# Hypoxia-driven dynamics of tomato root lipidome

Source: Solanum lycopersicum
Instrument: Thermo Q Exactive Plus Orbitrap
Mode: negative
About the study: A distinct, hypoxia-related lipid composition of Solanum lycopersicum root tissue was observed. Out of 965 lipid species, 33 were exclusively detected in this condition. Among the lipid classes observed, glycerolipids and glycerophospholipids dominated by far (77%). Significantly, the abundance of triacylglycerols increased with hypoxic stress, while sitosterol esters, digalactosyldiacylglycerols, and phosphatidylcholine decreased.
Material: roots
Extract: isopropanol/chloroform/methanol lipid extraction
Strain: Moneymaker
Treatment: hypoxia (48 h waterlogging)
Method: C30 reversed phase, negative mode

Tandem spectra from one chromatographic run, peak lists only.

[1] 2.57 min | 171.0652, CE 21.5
# high (30-100%)
171.065, 127.075
# mid (5-30%)
153.054, 134.893, 127.111, 115.919, 114.933, 113.925, 109.065, 99.080

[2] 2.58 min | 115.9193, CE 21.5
# high (30-100%)
115.919
# mid (5-30%)
99.924

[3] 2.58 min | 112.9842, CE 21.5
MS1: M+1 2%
# high (30-100%)
68.994
# mid (5-30%)
112.984

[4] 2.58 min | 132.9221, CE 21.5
# high (30-100%)
115.919
# mid (5-30%)
132.922, 100.932
# low (0-5%)
116.920

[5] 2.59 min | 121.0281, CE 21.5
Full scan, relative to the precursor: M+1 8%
# high (30-100%)
121.028
# low (0-5%)
108.020, 97.942, 94.028, 63.920

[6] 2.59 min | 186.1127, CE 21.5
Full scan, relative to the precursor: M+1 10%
# high (30-100%)
186.113, 125.096
# mid (5-30%)
158.892, 142.897
# low (0-5%)
169.086, 142.094, 127.888, 103.048, 99.924, 57.954

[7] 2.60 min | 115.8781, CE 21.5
# high (30-100%)
99.924

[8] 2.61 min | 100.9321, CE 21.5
# high (30-100%)
100.932
# mid (5-30%)
100.925, 99.924
# low (0-5%)
100.965, 100.902, 100.896

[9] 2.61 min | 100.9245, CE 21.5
# high (30-100%)
100.932, 99.924
# mid (5-30%)
100.925
# low (0-5%)
100.964, 100.903, 100.896

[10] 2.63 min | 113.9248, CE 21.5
# high (30-100%)
113.925
# mid (5-30%)
97.930, 69.998, 68.994
# low (0-5%)
71.089

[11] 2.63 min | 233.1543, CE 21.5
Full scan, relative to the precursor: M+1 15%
# high (30-100%)
233.154
# low (0-5%)
83.049

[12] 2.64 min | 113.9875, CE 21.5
# high (30-100%)
97.930, 69.998, 68.994
# mid (5-30%)
113.987

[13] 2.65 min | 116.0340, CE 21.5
# high (30-100%)
99.924
# low (0-5%)
100.924

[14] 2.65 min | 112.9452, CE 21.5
# high (30-100%)
68.994

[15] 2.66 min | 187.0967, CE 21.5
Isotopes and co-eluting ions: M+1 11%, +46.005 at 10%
# high (30-100%)
187.097, 125.096
# mid (5-30%)
159.893, 113.925
# low (0-5%)
169.086, 158.892, 143.898, 142.897, 126.099, 115.920, 99.924, 59.012

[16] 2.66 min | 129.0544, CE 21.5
# high (30-100%)
129.054, 99.924, 85.028
# mid (5-30%)
84.984, 65.043

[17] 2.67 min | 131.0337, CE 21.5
# high (30-100%)
113.925, 99.924
# mid (5-30%)
131.034, 98.938, 87.044, 85.064

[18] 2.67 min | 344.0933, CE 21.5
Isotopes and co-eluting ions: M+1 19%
# high (30-100%)
299.095, 193.926, 149.936, 144.922, 115.919, 99.924
# mid (5-30%)
331.771, 263.867, 249.867, 209.868, 194.924, 153.877, 148.918, 147.921, 100.932, 92.927

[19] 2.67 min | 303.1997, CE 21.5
# high (30-100%)
303.200, 200.858
# mid (5-30%)
244.823, 199.850, 144.922, 116.927, 115.919, 101.940, 100.932, 99.924
# low (0-5%)
245.821, 145.929, 129.986

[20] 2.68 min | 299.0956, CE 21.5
# high (30-100%)
299.095
# mid (5-30%)
116.927
# low (0-5%)
293.863, 255.105, 244.183, 240.825, 195.971, 183.960, 183.861, 115.039, 99.924, 90.922, 70.878, 59.920

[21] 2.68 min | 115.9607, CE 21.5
# high (30-100%)
99.924

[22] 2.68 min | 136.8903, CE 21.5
# high (30-100%)
136.890
# mid (5-30%)
93.033
# low (0-5%)
88.888, 54.936, 53.012

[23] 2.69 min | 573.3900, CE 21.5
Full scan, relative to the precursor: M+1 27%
# high (30-100%)
513.369, 288.293
# mid (5-30%)
70.073, 70.069, 57.042

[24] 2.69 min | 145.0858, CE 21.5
# high (30-100%)
115.919, 100.932
# mid (5-30%)
116.927, 116.919, 101.932, 99.924

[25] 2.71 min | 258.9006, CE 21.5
# high (30-100%)
200.858

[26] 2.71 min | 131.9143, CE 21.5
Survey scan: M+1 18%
# high (30-100%)
115.919
# mid (5-30%)
100.932, 99.924

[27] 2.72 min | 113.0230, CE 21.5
# high (30-100%)
68.994

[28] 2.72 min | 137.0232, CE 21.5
# high (30-100%)
137.023, 93.033
# mid (5-30%)
76.991, 69.934, 63.936

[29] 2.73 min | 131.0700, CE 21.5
# high (30-100%)
113.925, 99.924
# mid (5-30%)
131.070, 87.044, 85.064, 71.086

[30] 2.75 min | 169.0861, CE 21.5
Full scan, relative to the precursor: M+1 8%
# high (30-100%)
169.086, 125.096
# mid (5-30%)
125.059, 71.048
